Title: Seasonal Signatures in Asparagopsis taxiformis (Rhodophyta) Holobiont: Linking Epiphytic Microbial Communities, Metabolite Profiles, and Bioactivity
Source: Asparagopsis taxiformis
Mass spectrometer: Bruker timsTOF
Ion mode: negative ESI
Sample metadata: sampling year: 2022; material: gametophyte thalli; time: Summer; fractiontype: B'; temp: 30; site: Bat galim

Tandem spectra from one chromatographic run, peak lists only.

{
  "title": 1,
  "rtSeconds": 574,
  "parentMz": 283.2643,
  "masses": [283.2642, 282.2530],
  "heights": [100, 20]
}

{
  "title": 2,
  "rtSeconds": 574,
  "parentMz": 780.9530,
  "masses": [126.9051, 288.7802, 301.2035, 242.7909, 172.9118, 240.7914],
  "heights": [100, 2, 1, 1, 1, 1]
}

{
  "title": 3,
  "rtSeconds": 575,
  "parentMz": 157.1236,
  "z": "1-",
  "masses": [157.1241],
  "heights": [100]
}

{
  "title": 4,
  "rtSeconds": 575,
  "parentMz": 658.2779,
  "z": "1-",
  "masses": [126.9051],
  "heights": [100]
}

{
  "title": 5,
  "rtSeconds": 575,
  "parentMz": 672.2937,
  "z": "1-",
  "masses": [126.9053, 284.2591, 448.2451, 172.9126, 282.2783, 284.9959, 227.7563],
  "heights": [100, 20, 9, 6, 4, 4, 4]
}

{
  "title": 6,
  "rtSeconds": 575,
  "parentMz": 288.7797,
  "masses": [126.9039],
  "heights": [100]
}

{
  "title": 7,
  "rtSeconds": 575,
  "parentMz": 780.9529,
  "masses": [126.9050, 240.7922, 288.7794, 242.7909, 172.9129],
  "heights": [100, 2, 2, 1, 1]
}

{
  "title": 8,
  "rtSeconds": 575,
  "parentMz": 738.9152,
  "masses": [126.9053, 288.7792, 240.7935, 678.6019, 602.4167],
  "heights": [100, 3, 2, 2, 1]
}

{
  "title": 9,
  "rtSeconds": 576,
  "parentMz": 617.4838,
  "masses": [601.4507, 126.9045, 531.3700, 363.1886, 602.4528, 532.3770, 617.4819, 363.1259],
  "heights": [100, 72, 61, 56, 51, 38, 18, 18]
}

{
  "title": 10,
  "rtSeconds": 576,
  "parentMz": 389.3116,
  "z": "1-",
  "masses": [329.2852, 329.2952],
  "heights": [100, 96]
}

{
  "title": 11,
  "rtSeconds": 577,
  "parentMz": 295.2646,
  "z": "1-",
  "masses": [295.2655],
  "heights": [100]
}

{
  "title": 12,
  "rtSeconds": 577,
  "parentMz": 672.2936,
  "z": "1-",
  "masses": [126.9051, 284.2582, 468.2505, 488.2556, 264.9869, 612.3379, 448.2437, 512.2489, 172.9116, 469.2585, 339.3006, 428.2290, 398.2425, 290.7757],
  "heights": [100, 44, 11, 10, 7, 7, 7, 6, 5, 5, 4, 4, 4, 4]
}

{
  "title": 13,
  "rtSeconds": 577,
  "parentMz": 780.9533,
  "masses": [126.9051, 288.7778],
  "heights": [100, 1]
}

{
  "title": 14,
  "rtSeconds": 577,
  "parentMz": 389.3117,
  "masses": [329.2925],
  "heights": [100]
}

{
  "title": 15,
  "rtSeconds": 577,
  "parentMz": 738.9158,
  "masses": [126.9054, 288.7785, 106.0685, 290.7750],
  "heights": [100, 2, 1, 1]
}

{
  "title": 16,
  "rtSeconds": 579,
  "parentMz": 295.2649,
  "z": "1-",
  "masses": [295.2653],
  "heights": [100]
}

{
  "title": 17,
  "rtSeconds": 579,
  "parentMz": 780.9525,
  "masses": [126.9052, 240.7926, 288.7772, 242.7907],
  "heights": [100, 2, 2, 1]
}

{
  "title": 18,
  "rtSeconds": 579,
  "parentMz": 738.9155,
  "masses": [126.9052, 242.7921, 288.7759],
  "heights": [100, 3, 3]
}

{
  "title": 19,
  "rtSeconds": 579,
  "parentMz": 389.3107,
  "masses": [329.2890],
  "heights": [100]
}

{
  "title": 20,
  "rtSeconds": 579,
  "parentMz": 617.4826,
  "masses": [363.1867, 601.4528, 126.9060, 531.3734, 602.4525, 532.3734, 602.4805, 257.2121, 532.3782],
  "heights": [100, 97, 86, 77, 45, 25, 24, 23, 22]
}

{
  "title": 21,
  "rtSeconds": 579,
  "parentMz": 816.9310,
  "masses": [126.9050, 288.7776, 196.8441, 288.7669, 242.7908],
  "heights": [100, 3, 2, 2, 1]
}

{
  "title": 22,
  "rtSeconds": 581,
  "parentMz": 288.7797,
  "masses": [126.9060],
  "heights": [100]
}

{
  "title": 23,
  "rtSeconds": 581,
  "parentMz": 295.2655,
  "masses": [295.2646],
  "heights": [100]
}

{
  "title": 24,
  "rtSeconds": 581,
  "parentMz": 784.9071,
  "masses": [126.9053, 288.7781, 240.7927, 242.7893, 172.9086, 290.7753],
  "heights": [100, 4, 2, 2, 1, 1]
}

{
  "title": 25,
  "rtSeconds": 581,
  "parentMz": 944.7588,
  "masses": [126.9051, 288.7799, 290.7747, 242.7908, 196.8434, 244.7882, 240.7874, 116.9284, 680.6284],
  "heights": [100, 19, 5, 4, 3, 2, 1, 1, 1]
}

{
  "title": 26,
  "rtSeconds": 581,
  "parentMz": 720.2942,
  "masses": [126.9050, 328.2866, 284.2963, 313.2929, 312.2889, 288.7811, 329.2812, 285.2919],
  "heights": [100, 11, 8, 7, 7, 6, 5, 4]
}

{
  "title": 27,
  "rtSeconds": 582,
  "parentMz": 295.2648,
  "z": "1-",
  "masses": [295.2640, 207.2194],
  "heights": [100, 2]
}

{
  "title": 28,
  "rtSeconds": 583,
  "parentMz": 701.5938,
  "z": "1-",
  "masses": [126.9051, 641.5754, 312.2909, 642.5773, 516.2887, 643.5815, 456.2717, 476.2764, 305.0062, 313.2952, 477.2815, 314.2968, 496.2834, 284.9959],
  "heights": [100, 87, 60, 31, 14, 10, 9, 8, 8, 6, 5, 5, 5, 4]
}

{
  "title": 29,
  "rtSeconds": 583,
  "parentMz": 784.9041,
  "masses": [126.9052, 288.7789, 172.9104, 242.7908, 290.7768],
  "heights": [100, 4, 2, 1, 1]
}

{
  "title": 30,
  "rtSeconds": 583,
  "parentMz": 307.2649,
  "masses": [279.2704, 307.2676, 110.0386],
  "heights": [100, 72, 62]
}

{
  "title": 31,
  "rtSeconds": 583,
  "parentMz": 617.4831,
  "masses": [531.3702, 126.9057, 601.4534, 363.1846, 532.3741, 602.4502, 617.4838, 364.1902, 603.4594, 145.0857],
  "heights": [100, 77, 61, 59, 52, 48, 16, 15, 13, 12]
}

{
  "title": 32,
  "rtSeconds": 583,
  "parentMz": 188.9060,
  "masses": [126.9053, 126.9145],
  "heights": [100, 65]
}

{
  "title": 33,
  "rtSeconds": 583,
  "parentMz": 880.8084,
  "masses": [126.9048, 288.7797, 290.7766, 242.7905, 240.7946, 198.8415, 629.0155, 188.9066, 627.0243],
  "heights": [100, 9, 5, 3, 2, 2, 2, 1, 1]
}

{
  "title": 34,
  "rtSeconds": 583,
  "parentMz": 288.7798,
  "masses": [126.9065],
  "heights": [100]
}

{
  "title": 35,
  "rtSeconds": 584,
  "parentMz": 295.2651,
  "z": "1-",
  "masses": [295.2641],
  "heights": [100]
}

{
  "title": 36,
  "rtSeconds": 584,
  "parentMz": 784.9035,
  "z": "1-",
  "masses": [126.9053, 288.7783, 290.7747, 242.7896],
  "heights": [100, 3, 2, 1]
}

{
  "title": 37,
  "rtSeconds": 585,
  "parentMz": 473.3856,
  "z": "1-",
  "masses": [473.3856, 219.0870],
  "heights": [100, 16]
}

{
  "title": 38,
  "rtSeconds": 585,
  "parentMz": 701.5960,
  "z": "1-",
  "masses": [641.5734, 126.9048, 642.5751, 312.2917, 476.2755, 313.2967, 643.5739, 516.2891, 540.2743, 496.2876],
  "heights": [100, 63, 40, 40, 9, 9, 9, 9, 5, 3]
}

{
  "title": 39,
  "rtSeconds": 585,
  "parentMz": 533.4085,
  "masses": [473.3857, 474.3883, 126.9052, 475.3880, 457.3534, 219.0873, 312.2934],
  "heights": [100, 33, 9, 6, 2, 2, 2]
}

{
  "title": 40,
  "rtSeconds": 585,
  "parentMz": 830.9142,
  "masses": [126.9052, 288.7791, 172.9115, 290.7761, 785.6733],
  "heights": [100, 4, 2, 1, 1]
}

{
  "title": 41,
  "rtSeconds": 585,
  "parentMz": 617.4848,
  "masses": [601.4482, 363.1849, 531.3740, 602.4561, 126.9062, 617.4804, 364.1891, 532.3741, 173.0272, 603.4508],
  "heights": [100, 92, 61, 42, 36, 23, 21, 21, 13, 11]
}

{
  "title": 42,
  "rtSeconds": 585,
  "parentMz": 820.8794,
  "masses": [126.9053, 288.7800, 196.8433, 198.8407, 290.7750],
  "heights": [100, 7, 5, 3, 2]
}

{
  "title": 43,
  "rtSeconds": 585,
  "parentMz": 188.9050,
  "masses": [126.9051],
  "heights": [100]
}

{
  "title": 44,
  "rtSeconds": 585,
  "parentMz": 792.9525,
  "masses": [126.9052],
  "heights": [100]
}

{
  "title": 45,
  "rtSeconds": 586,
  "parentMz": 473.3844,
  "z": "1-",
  "masses": [473.3864, 219.0890],
  "heights": [100, 19]
}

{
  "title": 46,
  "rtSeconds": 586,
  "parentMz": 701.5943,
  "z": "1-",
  "masses": [641.5749, 126.9052, 642.5771, 312.2922, 643.5792, 313.2941, 476.2759, 516.2930, 477.2836, 496.2809, 295.2712, 498.4532, 641.6108],
  "heights": [100, 67, 41, 36, 14, 12, 9, 6, 4, 4, 3, 3, 3]
}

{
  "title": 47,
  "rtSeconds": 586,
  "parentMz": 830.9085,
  "masses": [126.9052, 288.7779, 172.9113, 786.6707],
  "heights": [100, 6, 3, 1]
}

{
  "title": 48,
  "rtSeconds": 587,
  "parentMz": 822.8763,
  "masses": [126.9050, 288.7780, 198.8394, 196.8439],
  "heights": [100, 5, 4, 3]
}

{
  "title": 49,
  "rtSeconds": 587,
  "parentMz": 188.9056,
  "masses": [126.9056],
  "heights": [100]
}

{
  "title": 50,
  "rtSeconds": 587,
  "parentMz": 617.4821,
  "masses": [126.9057, 531.3723, 363.1844, 601.4517, 602.4522, 532.3701, 617.4859, 603.4487, 364.1881],
  "heights": [100, 81, 56, 48, 44, 41, 30, 26, 14]
}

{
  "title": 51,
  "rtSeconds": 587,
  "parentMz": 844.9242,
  "masses": [126.9051, 288.7783],
  "heights": [100, 4]
}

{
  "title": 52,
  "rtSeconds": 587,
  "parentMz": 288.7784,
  "masses": [126.9044],
  "heights": [100]
}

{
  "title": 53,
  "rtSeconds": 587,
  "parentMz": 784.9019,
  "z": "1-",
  "masses": [126.9050, 288.7790, 172.9083, 531.3718],
  "heights": [100, 3, 1, 1]
}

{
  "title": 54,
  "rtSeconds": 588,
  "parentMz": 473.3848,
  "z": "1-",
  "masses": [473.3846, 457.3478],
  "heights": [100, 10]
}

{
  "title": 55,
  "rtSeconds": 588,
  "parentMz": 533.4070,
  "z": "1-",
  "masses": [473.3853, 474.3900, 126.9053, 475.3836, 473.3511, 453.3182, 469.2207, 457.3609],
  "heights": [100, 32, 9, 7, 3, 2, 2, 2]
}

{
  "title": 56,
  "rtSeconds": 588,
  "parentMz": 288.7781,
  "masses": [126.9051],
  "heights": [100]
}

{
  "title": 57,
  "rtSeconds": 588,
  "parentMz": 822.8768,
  "masses": [126.9051, 198.8402, 288.7792, 196.8432, 290.7751, 172.9123],
  "heights": [100, 4, 4, 2, 2, 1]
}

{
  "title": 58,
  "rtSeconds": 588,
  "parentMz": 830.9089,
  "masses": [126.9051, 288.7784, 172.9112, 786.6808, 785.6698],
  "heights": [100, 5, 3, 1, 1]
}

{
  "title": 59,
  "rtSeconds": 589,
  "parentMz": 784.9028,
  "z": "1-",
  "masses": [126.9053, 288.7798, 242.7901, 290.7764, 240.7931],
  "heights": [100, 4, 2, 1, 1]
}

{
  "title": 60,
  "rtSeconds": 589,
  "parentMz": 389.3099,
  "masses": [330.2924, 329.2867],
  "heights": [100, 86]
}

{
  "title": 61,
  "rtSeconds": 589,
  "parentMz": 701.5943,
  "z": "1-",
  "masses": [641.5731, 126.9055, 642.5753, 312.2901, 313.2938, 643.5704, 496.2830, 296.2953, 216.9904, 516.2919, 549.3003, 305.0042, 488.5616, 476.2692],
  "heights": [100, 49, 46, 23, 9, 8, 5, 4, 4, 4, 4, 3, 3, 3]
}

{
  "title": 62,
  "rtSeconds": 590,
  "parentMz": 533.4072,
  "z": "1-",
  "masses": [473.3859, 474.3869, 126.9055, 475.3840, 387.2766, 474.4591, 413.9424],
  "heights": [100, 42, 9, 7, 3, 2, 2]
}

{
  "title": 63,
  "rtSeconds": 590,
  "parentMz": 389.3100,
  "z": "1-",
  "masses": [329.2886, 330.2900],
  "heights": [100, 81]
}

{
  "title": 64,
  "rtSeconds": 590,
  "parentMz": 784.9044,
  "masses": [126.9050, 288.7777, 242.7888, 531.3690, 172.9102, 198.8402, 769.6363],
  "heights": [100, 3, 1, 1, 1, 1, 1]
}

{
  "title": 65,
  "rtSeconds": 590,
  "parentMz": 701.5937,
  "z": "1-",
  "masses": [641.5735, 126.9053, 642.5756, 312.2923, 643.5745, 476.2777, 313.2922, 517.2909, 456.2711, 560.2765],
  "heights": [100, 67, 53, 41, 17, 10, 9, 4, 4, 3]
}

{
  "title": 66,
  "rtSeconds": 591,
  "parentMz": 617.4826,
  "masses": [531.3720, 363.1862, 601.4487, 617.4784, 602.4549, 532.3743, 126.9066, 364.1877, 603.4496],
  "heights": [100, 70, 60, 28, 26, 24, 22, 14, 12]
}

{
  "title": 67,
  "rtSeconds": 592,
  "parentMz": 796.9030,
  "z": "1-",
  "masses": [126.9051, 288.7789],
  "heights": [100, 2]
}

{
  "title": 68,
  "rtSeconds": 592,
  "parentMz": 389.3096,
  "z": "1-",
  "masses": [329.2823],
  "heights": [100]
}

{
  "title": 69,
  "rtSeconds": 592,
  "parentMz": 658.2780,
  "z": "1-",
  "masses": [126.9052, 313.2939, 284.2486, 448.2402, 284.2622, 312.2913, 611.3271, 312.3201, 593.3262],
  "heights": [100, 12, 9, 9, 8, 7, 6, 6, 5]
}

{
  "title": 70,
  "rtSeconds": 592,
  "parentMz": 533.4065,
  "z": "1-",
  "masses": [473.3859, 474.3875, 475.3872, 126.9053, 473.9108, 470.2297],
  "heights": [100, 31, 8, 6, 1, 1]
}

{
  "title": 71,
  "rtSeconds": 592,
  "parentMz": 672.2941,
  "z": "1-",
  "masses": [284.2594, 126.9047, 448.2420, 512.2463, 285.2646, 488.2536, 468.2532, 428.2390, 398.2440, 409.2298, 593.3180, 116.9292, 282.2757, 284.9958],
  "heights": [100, 81, 15, 14, 14, 13, 12, 10, 9, 8, 7, 6, 6, 5]
}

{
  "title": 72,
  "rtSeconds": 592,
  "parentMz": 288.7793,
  "masses": [126.9046, 288.7771],
  "heights": [100, 16]
}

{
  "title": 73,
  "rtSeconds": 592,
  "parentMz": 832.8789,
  "masses": [126.9052, 196.8429, 288.7786, 172.9107, 785.6699, 786.6749],
  "heights": [100, 3, 3, 1, 1, 1]
}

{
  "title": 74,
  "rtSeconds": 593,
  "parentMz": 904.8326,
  "masses": [126.9051, 288.7794],
  "heights": [100, 2]
}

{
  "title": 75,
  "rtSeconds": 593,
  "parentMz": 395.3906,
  "masses": [395.3893],
  "heights": [100]
}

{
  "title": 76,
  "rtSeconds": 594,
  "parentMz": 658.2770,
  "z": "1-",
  "masses": [126.9048, 284.2576, 312.2891, 313.2924],
  "heights": [100, 18, 15, 9]
}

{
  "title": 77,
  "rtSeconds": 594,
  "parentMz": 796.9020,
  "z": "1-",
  "masses": [126.9050, 288.7786],
  "heights": [100, 2]
}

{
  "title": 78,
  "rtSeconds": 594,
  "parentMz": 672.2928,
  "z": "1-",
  "masses": [284.2601, 126.9049, 285.2650, 468.2542, 428.2383, 448.2445, 488.2584, 180.9850, 284.9975, 611.3257, 449.2528, 512.2361, 264.9889, 469.2542],
  "heights": [100, 92, 18, 17, 17, 15, 15, 7, 7, 6, 6, 5, 5, 5]
}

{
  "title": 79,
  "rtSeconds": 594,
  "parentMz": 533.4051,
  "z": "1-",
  "masses": [473.3858, 474.3879, 475.3839, 126.9055, 219.0865, 474.4365, 235.2050],
  "heights": [100, 36, 8, 6, 3, 1, 1]
}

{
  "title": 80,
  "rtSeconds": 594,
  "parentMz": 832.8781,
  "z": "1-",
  "masses": [126.9051, 196.8436, 288.7784, 198.8391, 785.6683],
  "heights": [100, 4, 2, 2, 1]
}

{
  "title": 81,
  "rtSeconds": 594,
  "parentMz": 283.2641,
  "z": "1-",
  "masses": [283.2647, 283.6138],
  "heights": [100, 2]
}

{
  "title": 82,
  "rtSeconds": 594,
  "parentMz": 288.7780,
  "masses": [126.9049, 288.7782, 242.0736],
  "heights": [100, 11, 11]
}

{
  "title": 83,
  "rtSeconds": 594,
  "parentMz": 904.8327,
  "masses": [126.9050, 288.7781],
  "heights": [100, 2]
}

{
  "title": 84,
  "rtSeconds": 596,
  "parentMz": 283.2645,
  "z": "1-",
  "masses": [283.2646, 283.6905, 282.8293],
  "heights": [100, 1, 1]
}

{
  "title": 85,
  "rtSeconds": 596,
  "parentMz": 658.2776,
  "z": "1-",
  "masses": [126.9054, 284.2614, 312.2911, 313.2928, 448.2443, 429.2401, 468.2451, 612.3058],
  "heights": [100, 27, 25, 14, 11, 7, 6, 6]
}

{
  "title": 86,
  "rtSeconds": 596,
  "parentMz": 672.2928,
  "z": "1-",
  "masses": [284.2596, 126.9053, 285.2630, 468.2477, 448.2442, 488.2578, 428.2371, 469.2570, 449.2531, 429.2388, 489.2582, 512.2376, 611.3265, 398.2458],
  "heights": [100, 48, 28, 15, 14, 13, 11, 6, 6, 4, 4, 4, 4, 4]
}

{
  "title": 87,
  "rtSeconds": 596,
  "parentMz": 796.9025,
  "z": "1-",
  "masses": [126.9050, 288.7782],
  "heights": [100, 1]
}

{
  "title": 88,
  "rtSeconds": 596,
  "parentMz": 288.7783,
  "masses": [126.9054, 288.7789],
  "heights": [100, 15]
}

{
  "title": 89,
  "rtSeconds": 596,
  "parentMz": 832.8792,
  "masses": [126.9051, 196.8432, 288.7790, 172.9114, 785.6697, 198.8393],
  "heights": [100, 4, 2, 1, 1, 1]
}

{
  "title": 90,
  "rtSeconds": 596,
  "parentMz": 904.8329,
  "masses": [126.9051, 288.7799],
  "heights": [100, 2]
}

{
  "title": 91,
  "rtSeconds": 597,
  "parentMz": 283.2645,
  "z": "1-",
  "masses": [283.2642, 265.2845],
  "heights": [100, 1]
}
